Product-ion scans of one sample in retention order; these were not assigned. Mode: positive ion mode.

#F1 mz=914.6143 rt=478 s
Ion m/z	intensity [%]
144.1475	2
206.0813	3
233.0898	2
244.1316	3
270.1300	2
290.1378	2
787.5543	4
861.6132	2
882.5878	4
883.5881	5
911.4949	2
914.6156	100

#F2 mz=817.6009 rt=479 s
Ion m/z	intensity [%]
105.0683	1
111.0831	1
115.1115	1
137.0947	1
157.1024	1
163.1118	1
164.1187	1
193.1610	1
195.1343	1
197.1421	1
201.1277	1
225.1896	1
237.1622	1
273.1926	1
540.4079	1
572.4307	1
604.4720	1
764.6010	1
815.4698	1
817.6025	100

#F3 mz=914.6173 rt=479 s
Ion m/z	intensity [%]
143.1455	2
155.1082	1
206.0782	1
207.0858	1
244.1284	2
265.1291	2
279.2316	1
290.1437	2
305.2528	1
317.1607	1
341.2202	1
466.2599	1
610.2745	1
670.4520	1
734.5104	1
787.5483	1
788.5665	2
862.6173	2
882.5955	5
883.5916	6
884.5932	2
914.6193	100

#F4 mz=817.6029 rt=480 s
Ion m/z	intensity [%]
115.1131	1
116.1161	1
137.0958	1
199.1669	1
540.4078	1
572.4371	1
817.6035	100

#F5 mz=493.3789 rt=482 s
Ion m/z	intensity [%]
105.0705	4
117.0705	2
133.0871	17
137.0501	4
156.0974	2
177.1123	9
178.1136	2
189.1409	10
190.1216	23
191.1227	4
207.1467	2
239.1453	3
283.1759	100
284.1806	4
372.2943	2
478.3732	2
479.3978	8
480.4044	2
491.3593	5
493.3815	23

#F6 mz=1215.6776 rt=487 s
Ion m/z	intensity [%]
538.2552	6
605.2401	5
609.2802	9
610.2679	12
625.1787	4
625.2650	100
626.2653	47
627.2632	8

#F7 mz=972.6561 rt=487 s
Ion m/z	intensity [%]
143.1433	7
206.0813	4
238.1144	4
302.2457	4
306.2693	4
386.2330	4
730.6473	10
845.6024	6
940.6259	13
968.5423	5
970.6840	5
972.6570	100

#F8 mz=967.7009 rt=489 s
Ion m/z	intensity [%]
109.0666	43
128.0708	83
137.0590	64
143.1421	97
157.0618	39
206.0797	100
207.0922	38
215.1098	38
227.1982	53
238.1075	91
264.1187	78
284.1273	39
290.1377	42
291.1396	51
305.2468	60
662.4443	52
726.4911	58
758.5135	59
918.6453	85
919.6453	42
940.6305	57
964.5416	44

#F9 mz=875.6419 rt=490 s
Ion m/z	intensity [%]
134.1007	3
137.0486	4
137.0975	4
149.0962	5
155.1072	4
171.1145	4
566.4250	2
873.5679	3
875.6425	100

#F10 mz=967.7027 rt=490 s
Ion m/z	intensity [%]
111.1191	21
128.0691	31
137.0596	29
143.1402	51
206.0791	76
221.1927	33
251.1993	22
264.1222	100
279.2331	25
290.1371	56
458.2524	33
662.4454	25
694.4755	26
758.5186	32
790.5381	24
791.5479	23
886.6202	21
918.6556	52
919.6439	38
940.6307	35
950.6751	31
963.6397	22

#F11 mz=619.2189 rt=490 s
Ion m/z	intensity [%]
209.1310	23
444.2225	21
471.2151	21
472.2265	19
473.2308	35
474.2375	75
475.2430	33
487.2082	22
488.2149	43
489.2258	70
490.2341	48
498.2037	20
500.2207	26
532.2142	33
534.2244	49
535.2181	22
538.2574	24
559.1784	22
561.2213	34
562.2170	22
616.4545	40
619.2192	100

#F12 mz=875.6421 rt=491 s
Ion m/z	intensity [%]
115.1085	4
137.0952	4
159.1149	3
223.1414	3
225.1832	2
278.2227	2
281.1098	3
535.4431	2
871.5966	2
875.6426	100

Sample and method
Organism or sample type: Cyanobacteria
Mass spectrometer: maXis
Study: Cyanobacteria Plate 32 33 34
Accession: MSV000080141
